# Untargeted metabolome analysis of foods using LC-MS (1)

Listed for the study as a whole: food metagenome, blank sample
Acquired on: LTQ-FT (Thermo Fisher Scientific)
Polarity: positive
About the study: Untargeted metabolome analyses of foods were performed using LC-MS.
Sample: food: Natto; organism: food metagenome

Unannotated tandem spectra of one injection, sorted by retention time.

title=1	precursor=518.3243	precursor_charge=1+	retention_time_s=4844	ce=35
m/z (Th)	Int.
184.086	135
185.107	28
501.393	999
502.480	245

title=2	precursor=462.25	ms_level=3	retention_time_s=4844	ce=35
m/z (Th)	Int.
245.181	462
246.396	441
261.271	279
263.107	542
264.232	364
265.224	999
306.575	332
308.543	400
418.171	833
419.114	881

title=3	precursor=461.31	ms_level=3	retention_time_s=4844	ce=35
m/z (Th)	Int.
189.963	91
246.303	699
252.856	106
263.296	326
264.238	999
307.374	430
400.110	107
417.141	125
418.268	601
443.447	100

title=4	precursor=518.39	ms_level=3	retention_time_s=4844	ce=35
m/z (Th)	Int.
184.014	184
500.441	999

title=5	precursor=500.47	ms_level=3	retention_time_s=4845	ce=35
m/z (Th)	Int.
317.391	202
441.489	999

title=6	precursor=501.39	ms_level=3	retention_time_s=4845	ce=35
m/z (Th)	Int.
143.118	10
163.068	18
180.899	14
184.946	10
200.094	11
441.344	188
442.368	999
443.449	46

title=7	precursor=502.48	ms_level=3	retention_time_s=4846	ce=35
m/z (Th)	Int.
162.659	11
163.920	55
167.319	14
177.115	15
221.961	12
305.143	15
428.463	17
441.319	17
442.261	251
443.357	999

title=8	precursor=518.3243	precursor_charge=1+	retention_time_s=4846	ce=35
m/z (Th)	Int.
183.985	141
500.390	999

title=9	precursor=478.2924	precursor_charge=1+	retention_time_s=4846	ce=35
m/z (Th)	Int.
337.346	114
338.292	504
339.347	144
418.219	47
419.321	21
461.222	999
462.284	492

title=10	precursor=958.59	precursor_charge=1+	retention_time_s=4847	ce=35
m/z (Th)	Int.
338.375	136
462.165	118
463.216	144
478.430	724
479.306	779
480.201	999
481.263	692
875.712	130
908.295	94
914.363	401

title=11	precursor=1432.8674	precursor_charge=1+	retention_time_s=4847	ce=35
m/z (Th)	Int.
915.080	999
1098.620	412
1125.685	334

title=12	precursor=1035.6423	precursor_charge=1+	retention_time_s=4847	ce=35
m/z (Th)	Int.
441.492	12
500.469	410
518.385	999
532.370	65
621.382	94
679.055	14
798.395	12
948.100	18
976.676	31
1017.441	10
